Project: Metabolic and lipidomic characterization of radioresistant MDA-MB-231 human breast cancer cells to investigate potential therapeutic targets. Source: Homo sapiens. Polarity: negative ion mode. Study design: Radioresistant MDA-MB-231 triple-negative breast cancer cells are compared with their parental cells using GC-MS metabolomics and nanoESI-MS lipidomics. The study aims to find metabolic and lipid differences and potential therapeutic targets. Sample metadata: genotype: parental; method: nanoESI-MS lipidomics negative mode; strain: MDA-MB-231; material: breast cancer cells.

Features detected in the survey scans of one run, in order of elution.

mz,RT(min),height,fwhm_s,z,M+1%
764.4,0.24,2.5e3,5,-,-
549.6,0.24,2.3e3,1,-,-
639.5,0.24,2.2e3,5,-,-
911.7,0.24,2.2e3,2,-,-
539.0,0.24,4.8e3,6,-,-
540.3,0.24,3.1e3,2,-,-
863.9,0.24,2.9e3,1,-,-
1012.4,0.24,2.2e3,3,-,-
608.6,0.24,5.4e3,15,-,-
595.6,0.24,4.5e3,3,-,-
592.5,0.24,3.3e3,1,-,-
580.3,0.25,3.8e3,3,-,-
835.1,0.25,3.4e3,2,-,-
889.6,0.25,3.1e3,6,-,-
597.7,0.25,2.9e3,12,-,-
831.7,0.25,2.7e3,20,-,-
601.1,0.25,2.5e3,4,-,-
784.9,0.25,3.5e3,1,-,-
633.1,0.25,2.8e3,3,-,-
622.0,0.25,2.6e3,12,-,-
1014.4,0.25,2.5e3,8,-,-
557.5,0.25,2.3e3,4,-,-
623.0,0.25,2.2e3,4,-,-
649.2,0.25,2.2e3,1,-,-
634.7,0.25,2.2e3,8,-,-
1067.2,0.25,3.0e3,1,-,-
591.0,0.25,2.7e3,7,-,-
1066.9,0.25,2.6e3,7,-,-
1066.5,0.25,2.5e3,11,-,-
1088.6,0.25,2.2e3,13,1,76
577.1,0.25,4.0e3,5,-,-
812.4,0.25,2.8e3,13,-,-
551.5,0.25,2.7e3,5,-,-
640.1,0.25,2.7e3,1,-,-
1060.5,0.25,2.5e3,7,1,102
1064.1,0.25,2.4e3,7,-,-
565.6,0.26,4.4e3,1,-,-
764.6,0.26,2.4e3,2,-,-
749.5,0.26,2.1e3,2,-,-
569.3,0.26,3.1e3,6,-,-
606.6,0.26,3.1e3,3,-,-
883.6,0.26,2.7e3,5,1,63
484.2,0.26,2.3e3,6,-,-
837.7,0.26,2.3e3,7,-,-
1068.6,0.26,2.2e3,9,1,83
640.1,0.26,3.2e3,5,-,-
618.5,0.26,2.2e3,1,-,-
1064.5,0.26,3.0e3,2,-,-
776.5,0.26,2.7e3,3,-,-
589.5,0.26,2.4e3,1,-,-
844.4,0.26,2.3e3,4,-,-
576.5,0.26,2.2e3,1,-,-
777.6,0.26,2.2e3,6,-,-
778.4,0.26,2.1e3,6,-,-
533.2,0.26,2.7e3,4,-,-
1041.6,0.26,2.5e3,5,-,-
750.5,0.26,2.3e3,7,1,64
887.8,0.27,5.3e3,1,-,-
864.6,0.27,3.6e3,5,-,-
556.7,0.27,3.3e3,7,-,-
1067.4,0.27,3.2e3,1,-,-
805.6,0.27,3.1e3,13,-,-
632.1,0.27,2.7e3,8,-,-
551.7,0.27,2.5e3,4,-,-
1062.9,0.27,2.5e3,6,-,-
804.3,0.27,2.4e3,6,-,-
508.3,0.27,2.3e3,3,-,-
553.1,0.27,2.1e3,6,-,-
596.2,0.27,5.5e3,7,-,-
721.6,0.27,3.6e3,6,-,-
862.3,0.27,2.4e3,5,-,-
1039.1,0.27,2.2e3,3,-,-
608.5,0.27,5.1e3,4,-,-
587.6,0.27,4.4e3,2,-,-
810.4,0.27,2.9e3,12,1,66
641.1,0.27,2.5e3,7,-,-
626.4,0.27,2.5e3,3,-,-
1094.7,0.27,2.3e3,3,-,-
612.5,0.27,4.6e3,8,-,-
626.2,0.27,3.2e3,6,-,-
1064.7,0.27,2.6e3,9,-,-
625.7,0.27,2.5e3,2,-,-
1040.9,0.27,2.5e3,5,-,-
559.2,0.28,5.2e3,3,-,-
836.6,0.28,4.1e3,7,-,-
587.6,0.28,3.5e3,6,-,-
512.1,0.28,2.3e3,2,-,-
591.8,0.28,3.6e3,4,-,-
600.1,0.28,3.2e3,5,-,-
615.5,0.28,3.0e3,1,-,-
581.4,0.28,2.9e3,8,-,-
607.5,0.28,2.9e3,5,-,-
865.5,0.28,2.5e3,5,-,-
640.5,0.28,2.2e3,1,-,-
592.2,0.28,4.9e3,8,-,-
861.7,0.28,4.6e3,3,-,-
576.1,0.28,4.1e3,10,-,-
512.1,0.28,2.3e3,9,-,-
1012.3,0.28,2.3e3,4,-,-
608.2,0.28,4.9e3,6,-,-
748.6,0.28,4.4e3,3,-,-
577.3,0.28,3.9e3,9,-,-
757.8,0.28,3.1e3,3,-,-
533.2,0.28,3.0e3,8,-,-
766.6,0.28,2.4e3,3,-,-
1068.7,0.28,2.4e3,9,-,-
589.5,0.28,2.2e3,4,-,-
538.2,0.29,4.6e3,3,-,-
581.9,0.29,3.7e3,5,-,-
834.5,0.29,3.6e3,8,-,-
773.6,0.29,2.6e3,3,-,-
716.6,0.29,2.3e3,5,-,-
561.5,0.29,5.4e3,2,-,-
773.8,0.29,2.3e3,3,-,-
621.0,0.29,2.2e3,1,-,-
510.7,0.29,3.2e3,2,-,-
618.3,0.29,3.2e3,8,-,-
596.8,0.29,2.9e3,4,-,-
1064.5,0.29,2.7e3,2,-,-
539.9,0.29,2.5e3,3,-,-
605.9,0.29,2.3e3,3,-,-
1061.0,0.29,2.1e3,3,-,-
550.1,0.29,3.5e3,6,-,-
589.1,0.29,3.3e3,12,-,-
613.4,0.29,3.2e3,2,-,-
624.1,0.29,2.7e3,14,-,-
774.5,0.29,2.6e3,4,-,-
746.5,0.29,2.3e3,3,-,-
804.5,0.29,2.3e3,4,-,-
1086.4,0.29,2.2e3,3,-,-
790.5,0.29,3.9e3,4,1,70
580.3,0.29,3.8e3,1,-,-
590.0,0.29,3.8e3,4,-,-
1066.9,0.29,2.8e3,7,-,-
845.5,0.29,2.7e3,6,1,81
862.8,0.29,2.6e3,6,-,-
590.8,0.29,2.4e3,6,-,-
642.2,0.29,2.4e3,5,-,-
807.6,0.30,5.5e3,17,-,-
565.8,0.30,5.2e3,1,-,-
789.6,0.30,4.4e3,2,-,-
783.9,0.30,4.0e3,6,-,-
758.1,0.30,4.0e3,8,-,-
569.4,0.30,3.0e3,1,-,-
550.5,0.30,2.8e3,1,-,-
581.1,0.30,2.7e3,10,-,-
575.7,0.30,2.6e3,3,-,-
818.5,0.30,4.0e3,4,1,83
750.6,0.30,3.4e3,5,-,-
806.4,0.30,3.4e3,9,-,-
775.6,0.30,2.7e3,6,-,-
859.6,0.30,2.1e3,4,-,-
583.9,0.30,4.6e3,4,-,-
606.6,0.30,2.8e3,1,-,-
774.3,0.30,2.2e3,5,-,-
511.5,0.30,2.2e3,2,-,-
1042.6,0.30,2.1e3,7,-,-
590.2,0.30,4.4e3,6,-,-
560.1,0.30,3.6e3,1,-,-
579.9,0.30,3.6e3,2,-,-
579.0,0.30,2.6e3,6,-,-
774.5,0.30,2.5e3,8,-,-
630.4,0.30,2.4e3,3,-,-
1038.8,0.30,2.3e3,7,-,-
608.2,0.30,5.1e3,4,-,-
718.6,0.30,4.6e3,4,1,73
776.7,0.30,3.1e3,2,-,-
883.6,0.30,2.8e3,8,-,-
628.1,0.30,2.3e3,7,-,-
861.8,0.30,2.3e3,1,-,-
562.4,0.31,5.2e3,1,-,-
886.5,0.31,5.2e3,1,-,-
579.2,0.31,3.1e3,6,-,-
549.3,0.31,2.6e3,12,-,-
762.6,0.31,2.5e3,2,-,-
773.5,0.31,2.4e3,5,-,-
913.6,0.31,2.1e3,4,1,63
622.8,0.31,2.1e3,4,-,-
759.4,0.31,5.3e3,12,-,-
818.5,0.31,4.6e3,3,-,-
639.8,0.31,3.3e3,3,-,-
510.3,0.31,3.1e3,4,-,-
722.5,0.31,2.7e3,9,-,-
817.5,0.31,2.2e3,3,-,-
509.1,0.31,5.5e3,6,-,-
537.9,0.31,5.0e3,3,-,-
776.5,0.31,2.8e3,7,-,-
1087.6,0.31,2.5e3,5,-,-
746.5,0.31,2.4e3,5,-,-
559.2,0.31,5.4e3,2,-,-
594.9,0.31,4.5e3,3,-,-
550.2,0.31,4.0e3,1,-,-
556.4,0.31,3.1e3,5,-,-
620.2,0.31,2.1e3,4,-,-
863.6,0.32,5.4e3,10,-,-
758.0,0.32,4.3e3,9,-,-
556.7,0.32,3.9e3,11,1,58
749.6,0.32,2.6e3,7,-,-
837.5,0.32,2.5e3,2,-,-
610.6,0.32,5.6e3,5,-,-
